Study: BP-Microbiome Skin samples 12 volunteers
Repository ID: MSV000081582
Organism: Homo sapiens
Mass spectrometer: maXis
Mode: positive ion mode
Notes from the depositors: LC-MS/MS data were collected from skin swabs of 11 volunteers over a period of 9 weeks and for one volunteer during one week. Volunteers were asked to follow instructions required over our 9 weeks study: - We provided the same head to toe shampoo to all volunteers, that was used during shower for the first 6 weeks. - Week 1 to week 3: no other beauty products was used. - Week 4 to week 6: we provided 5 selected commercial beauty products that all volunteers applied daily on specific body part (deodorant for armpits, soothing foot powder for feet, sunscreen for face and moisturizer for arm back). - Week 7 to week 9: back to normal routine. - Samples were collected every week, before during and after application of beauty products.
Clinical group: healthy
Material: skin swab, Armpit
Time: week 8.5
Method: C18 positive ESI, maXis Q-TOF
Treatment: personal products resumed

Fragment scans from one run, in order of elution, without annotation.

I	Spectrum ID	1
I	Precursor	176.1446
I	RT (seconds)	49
98.094 [26] / 106.991 [35] / 117.930 [29] / 120.104 [15] / 128.945 [28] /
129.116 [100] / 129.134 [43] / 135.954 [31] / 138.121 [55] / 138.931 [15] /
139.078 [7] / 149.982 [22] / 153.957 [18] / 158.965 [42] / 159.070 [33] /
160.913 [27] / 176.144 [36]
//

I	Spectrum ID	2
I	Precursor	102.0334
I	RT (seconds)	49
79.015 [35] / 84.962 [100] / 88.023 [67] / 97.029 [53] / 100.023 [35]
//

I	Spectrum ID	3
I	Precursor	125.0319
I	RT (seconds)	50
97.030 [42] / 111.035 [56] / 125.029 [100]
//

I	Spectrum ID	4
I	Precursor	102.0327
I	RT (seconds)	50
79.020 [46] / 84.964 [29] / 88.021 [100] / 97.028 [43]
//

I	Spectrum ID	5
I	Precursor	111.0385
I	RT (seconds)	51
87.006 [100] / 97.024 [14] / 99.013 [32] / 105.013 [59]
//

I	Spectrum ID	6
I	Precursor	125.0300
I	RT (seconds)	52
106.947 [60] / 106.991 [100] / 125.030 [41]
//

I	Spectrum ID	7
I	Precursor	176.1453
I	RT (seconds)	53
90.080 [17] / 91.022 [12] / 106.996 [20] / 111.119 [18] / 117.930 [15] /
120.107 [39] / 125.002 [20] / 129.114 [82] / 131.974 [13] / 135.940 [16] /
138.119 [100] / 139.123 [37] / 141.137 [18] / 141.955 [16] / 142.136 [19] /
147.963 [13] / 153.954 [12] / 158.965 [18] / 161.150 [12] / 168.000 [14] /
173.997 [23] / 176.146 [53]
//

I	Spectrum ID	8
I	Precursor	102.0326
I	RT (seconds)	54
81.516 [58] / 88.019 [85] / 90.525 [49] / 90.541 [55] / 91.523 [38] /
97.027 [96] / 99.531 [100]
//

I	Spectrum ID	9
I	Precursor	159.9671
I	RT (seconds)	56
97.968 [34] / 98.968 [34] / 113.966 [31] / 130.978 [24] / 131.044 [33] /
131.970 [24] / 141.090 [19] / 141.958 [34] / 159.963 [100]
//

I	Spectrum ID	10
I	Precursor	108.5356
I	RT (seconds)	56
96.006 [66] / 97.028 [100] / 98.011 [92]
//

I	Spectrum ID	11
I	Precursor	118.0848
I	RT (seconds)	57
101.022 [25] / 118.085 [100]
//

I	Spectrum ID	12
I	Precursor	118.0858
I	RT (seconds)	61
80.946 [15] / 118.085 [100]
//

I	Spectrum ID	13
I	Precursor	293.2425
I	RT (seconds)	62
111.115 [40] / 132.058 [50] / 160.132 [100] / 207.988 [33] / 208.886 [51] /
233.075 [33] / 246.929 [39] / 252.960 [45] / 269.989 [30] / 275.040 [50] /
275.152 [42] / 277.197 [29]
//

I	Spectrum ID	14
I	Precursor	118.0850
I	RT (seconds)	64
98.968 [16] / 103.804 [20] / 118.086 [100]
//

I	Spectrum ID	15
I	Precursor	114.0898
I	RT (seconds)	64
94.041 [24] / 97.069 [17] / 99.075 [12] / 114.089 [100]
//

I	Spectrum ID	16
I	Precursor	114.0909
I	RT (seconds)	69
113.985 [18] / 114.089 [100] / 114.108 [21]
//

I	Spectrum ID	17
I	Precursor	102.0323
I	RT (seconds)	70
79.527 [74] / 90.524 [100] / 97.029 [59] / 99.530 [50]
//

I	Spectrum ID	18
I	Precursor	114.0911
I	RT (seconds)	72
103.007 [42] / 114.090 [100]
//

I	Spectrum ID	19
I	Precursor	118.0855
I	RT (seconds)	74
92.779 [43] / 118.083 [100]
//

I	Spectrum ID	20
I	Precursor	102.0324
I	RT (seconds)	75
82.019 [32] / 88.022 [100] / 97.026 [74] / 100.021 [19]
//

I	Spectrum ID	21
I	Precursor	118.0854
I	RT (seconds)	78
78.032 [46] / 118.085 [100]
//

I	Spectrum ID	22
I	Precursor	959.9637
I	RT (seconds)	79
482.983 [23] / 525.121 [15] / 557.006 [12] / 624.813 [24] / 629.632 [21] /
671.005 [11] / 722.031 [25] / 737.212 [20] / 737.633 [25] / 769.011 [20] /
790.578 [18] / 790.790 [11] / 798.282 [17] / 802.208 [15] / 814.893 [16] /
817.011 [18] / 829.886 [17] / 839.282 [25] / 902.146 [21] / 914.115 [11] /
924.422 [25] / 959.958 [100]
//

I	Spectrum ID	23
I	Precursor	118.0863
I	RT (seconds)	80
118.086 [100]
//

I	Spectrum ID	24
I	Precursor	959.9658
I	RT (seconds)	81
369.142 [7] / 630.755 [12] / 645.843 [20] / 661.130 [19] / 679.079 [13] /
720.788 [5] / 770.650 [16] / 779.039 [13] / 797.536 [10] / 810.648 [16] /
812.591 [10] / 817.358 [24] / 826.494 [12] / 846.382 [13] / 874.847 [13] /
886.599 [13] / 922.363 [13] / 933.797 [17] / 957.993 [10] / 959.959 [100]
//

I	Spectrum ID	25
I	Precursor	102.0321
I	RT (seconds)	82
79.020 [100] / 84.958 [29] / 88.023 [80] / 97.027 [81]
//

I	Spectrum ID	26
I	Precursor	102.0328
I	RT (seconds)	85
79.020 [42] / 84.964 [38] / 88.023 [100] / 97.028 [37] / 98.033 [50]
//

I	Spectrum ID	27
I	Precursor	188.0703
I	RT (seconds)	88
84.958 [31] / 95.050 [25] / 118.062 [42] / 118.081 [43] / 120.990 [28] /
125.985 [36] / 126.087 [29] / 135.971 [43] / 143.990 [29] / 144.083 [36] /
146.057 [100] / 148.067 [15] / 148.178 [19] / 156.973 [8] / 158.844 [22] /
162.010 [31] / 163.954 [29] / 165.986 [40] / 171.096 [40] / 188.073 [95]
//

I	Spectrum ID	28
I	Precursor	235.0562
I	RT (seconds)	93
111.056 [37] / 173.089 [36] / 193.067 [54] / 195.025 [48] / 218.123 [61] /
235.060 [100]
//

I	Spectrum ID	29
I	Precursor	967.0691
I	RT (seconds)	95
175.029 [49] / 230.922 [35] / 249.054 [36] / 319.943 [31] / 321.927 [37] /
454.154 [48] / 565.980 [45] / 617.855 [32] / 643.137 [38] / 645.666 [32] /
666.415 [32] / 677.978 [51] / 762.163 [50] / 771.902 [56] / 789.973 [41] /
790.009 [30] / 822.629 [39] / 849.919 [44] / 874.764 [37] / 922.020 [100] /
923.000 [82] / 923.921 [38]
//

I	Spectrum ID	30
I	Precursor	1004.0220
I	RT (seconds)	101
154.088 [17] / 154.152 [8] / 268.958 [22] / 512.888 [13] / 574.926 [28] /
580.229 [23] / 591.416 [9] / 752.840 [15] / 818.734 [15] / 844.266 [21] /
871.017 [21] / 903.801 [19] / 910.849 [12] / 921.029 [8] / 943.999 [100] /
944.997 [14] / 957.991 [9] / 969.723 [15] / 970.039 [6]
//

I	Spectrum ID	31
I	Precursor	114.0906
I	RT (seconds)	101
114.055 [11] / 114.091 [100]
//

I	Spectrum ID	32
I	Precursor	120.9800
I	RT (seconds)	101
88.020 [60] / 92.127 [18] / 102.967 [53] / 103.050 [16] / 111.037 [100]
//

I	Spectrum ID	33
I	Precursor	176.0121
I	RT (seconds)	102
125.005 [59] / 130.008 [38] / 138.118 [100] / 143.109 [53] / 158.000 [47] /
158.958 [64] / 159.005 [36] / 176.012 [69]
//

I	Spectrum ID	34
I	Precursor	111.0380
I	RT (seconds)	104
87.003 [11] / 88.022 [100] / 94.124 [8] / 96.010 [36] / 97.026 [12] /
99.013 [89]
//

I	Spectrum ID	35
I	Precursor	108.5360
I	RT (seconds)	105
90.946 [46] / 96.010 [40] / 98.509 [100] / 99.826 [16]
//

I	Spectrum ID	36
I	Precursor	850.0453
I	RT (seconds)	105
175.996 [57] / 183.954 [45] / 246.926 [34] / 305.878 [24] / 339.932 [37] /
436.112 [29] / 543.974 [47] / 545.812 [31] / 554.747 [46] / 563.989 [42] /
675.959 [41] / 679.162 [16] / 701.749 [25] / 729.820 [41] / 737.148 [35] /
749.941 [16] / 775.719 [34] / 776.705 [25] / 808.001 [100] / 809.042 [24] /
810.026 [26] / 847.985 [41]
//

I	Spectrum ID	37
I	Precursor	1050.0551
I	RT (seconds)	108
129.051 [70] / 132.113 [100] / 541.011 [29] / 606.572 [10] / 654.354 [37] /
655.804 [22] / 692.804 [20] / 696.976 [34] / 718.793 [20] / 730.185 [22] /
778.751 [16] / 796.352 [19] / 815.779 [20] / 882.508 [23] / 888.068 [13] /
892.909 [20] / 902.027 [31] / 922.013 [16] / 1005.982 [15] / 1006.095 [12] /
1006.984 [20] / 1047.886 [19]
//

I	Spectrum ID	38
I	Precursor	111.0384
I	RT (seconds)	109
79.017 [84] / 87.003 [62] / 91.026 [64] / 97.032 [100]
//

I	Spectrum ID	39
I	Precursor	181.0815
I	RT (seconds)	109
95.048 [43] / 97.971 [57] / 113.962 [79] / 114.081 [48] / 139.090 [49] /
140.046 [36] / 141.982 [42] / 144.999 [39] / 157.974 [31] / 158.980 [48] /
159.970 [100] / 161.974 [48] / 175.986 [44] / 181.084 [54]
//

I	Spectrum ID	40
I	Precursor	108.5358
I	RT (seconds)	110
82.382 [58] / 89.942 [51] / 90.950 [25] / 96.004 [45] / 97.512 [55] /
98.511 [100]
//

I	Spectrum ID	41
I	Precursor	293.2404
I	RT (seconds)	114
107.072 [51] / 151.079 [50] / 160.129 [53] / 160.158 [15] / 215.170 [21] /
218.105 [31] / 228.911 [27] / 239.080 [31] / 250.843 [37] / 251.064 [9] /
277.012 [41] / 293.239 [100]
//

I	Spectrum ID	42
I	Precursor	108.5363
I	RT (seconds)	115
90.950 [45] / 97.032 [53] / 97.516 [57] / 97.992 [68] / 98.510 [100]
//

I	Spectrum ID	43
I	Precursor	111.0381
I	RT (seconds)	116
87.003 [100] / 90.944 [37] / 91.946 [45] / 96.009 [57] / 99.010 [43] /
100.033 [40]
//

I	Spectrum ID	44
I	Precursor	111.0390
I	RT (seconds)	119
87.004 [64] / 88.025 [20] / 97.028 [96] / 99.010 [100] / 111.039 [50]
//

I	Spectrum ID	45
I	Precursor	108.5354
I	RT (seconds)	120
89.505 [33] / 90.522 [54] / 98.011 [48] / 98.511 [100] / 98.678 [11] /
98.834 [9]
//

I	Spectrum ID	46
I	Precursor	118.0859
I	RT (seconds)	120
99.953 [13] / 118.086 [100]
//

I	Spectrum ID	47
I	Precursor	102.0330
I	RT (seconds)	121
79.017 [100] / 88.023 [67] / 91.029 [53] / 97.026 [73] / 100.029 [54]
//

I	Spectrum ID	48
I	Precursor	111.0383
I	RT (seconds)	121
83.049 [42] / 87.005 [100] / 88.024 [60] / 91.041 [50] / 96.004 [40] /
97.028 [61] / 97.988 [33] / 99.012 [46] / 102.035 [43] / 109.033 [42]
//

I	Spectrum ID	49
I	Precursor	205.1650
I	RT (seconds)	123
120.107 [37] / 129.119 [39] / 142.121 [14] / 145.929 [17] / 154.023 [21] /
160.127 [25] / 161.100 [28] / 163.938 [25] / 167.154 [26] / 176.149 [27] /
181.169 [100] / 185.137 [13] / 187.092 [18] / 189.121 [7] / 199.182 [27]
//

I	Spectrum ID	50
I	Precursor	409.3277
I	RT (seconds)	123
160.133 [59] / 171.075 [56] / 197.018 [36] / 214.917 [35] / 218.171 [87] /
239.080 [28] / 240.018 [55] / 241.088 [48] / 271.114 [50] / 272.898 [38] /
276.218 [96] / 299.050 [40] / 306.880 [29] / 322.031 [20] / 323.009 [34] /
326.904 [39] / 330.845 [22] / 339.159 [38] / 357.336 [42] / 364.208 [23] /
365.283 [43] / 409.328 [100]
//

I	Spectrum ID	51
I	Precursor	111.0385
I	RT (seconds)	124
87.001 [50] / 88.025 [47] / 91.022 [10] / 96.006 [100] / 97.002 [32] /
97.027 [48] / 98.133 [20] / 99.010 [38] / 107.014 [37] / 108.018 [39]
//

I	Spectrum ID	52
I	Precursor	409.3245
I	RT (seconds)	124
101.056 [21] / 126.123 [12] / 140.067 [35] / 160.133 [74] / 177.844 [35] /
200.156 [27] / 218.177 [37] / 275.099 [31] / 276.214 [45] / 279.113 [11] /
346.998 [25] / 361.818 [20] / 366.838 [37] / 381.198 [19] / 403.815 [3] /
404.654 [16] / 409.324 [100]
//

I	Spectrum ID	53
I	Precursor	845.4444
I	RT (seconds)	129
296.946 [16] / 297.140 [100] / 298.146 [12] / 312.892 [12] / 356.112 [16] /
379.105 [12] / 409.950 [14] / 411.033 [18] / 413.989 [12] / 461.091 [12] /
481.879 [17] / 494.763 [12] / 515.020 [13] / 565.961 [13] / 587.237 [29] /
639.096 [16] / 675.964 [16] / 697.642 [21] / 720.073 [12] / 721.935 [15] /
727.780 [14] / 807.961 [12]
//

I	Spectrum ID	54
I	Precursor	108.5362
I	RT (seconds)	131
86.004 [32] / 96.006 [33] / 97.514 [34] / 98.512 [100]
//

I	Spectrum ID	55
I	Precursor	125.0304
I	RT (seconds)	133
106.991 [100] / 125.029 [33]
//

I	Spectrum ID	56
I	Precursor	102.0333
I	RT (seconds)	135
79.014 [44] / 84.962 [61] / 88.021 [65] / 97.026 [100] / 100.029 [56]
//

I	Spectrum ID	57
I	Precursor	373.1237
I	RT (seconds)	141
119.953 [4] / 164.966 [29] / 211.024 [29] / 266.084 [32] / 281.203 [4] /
303.179 [27] / 331.895 [31] / 345.031 [30] / 373.122 [100]
//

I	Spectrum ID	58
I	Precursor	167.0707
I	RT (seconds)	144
84.958 [65] / 105.966 [33] / 125.060 [58] / 144.956 [35] / 146.028 [43] /
149.077 [46] / 151.094 [100] / 153.907 [48] / 155.069 [56]
//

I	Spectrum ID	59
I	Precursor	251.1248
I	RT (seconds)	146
101.064 [33] / 107.909 [36] / 151.082 [20] / 151.194 [7] / 159.045 [30] /
170.065 [3] / 179.079 [16] / 189.113 [23] / 191.017 [12] / 217.108 [20] /
225.086 [22] / 228.962 [14] / 233.114 [30] / 251.128 [100]
//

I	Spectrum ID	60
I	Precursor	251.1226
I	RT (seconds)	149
124.996 [21] / 168.945 [23] / 170.120 [11] / 171.138 [19] / 176.942 [19] /
188.962 [23] / 192.940 [19] / 193.012 [17] / 209.133 [24] / 211.975 [25] /
213.117 [13] / 233.044 [16] / 233.150 [19] / 235.094 [16] / 251.124 [100]
//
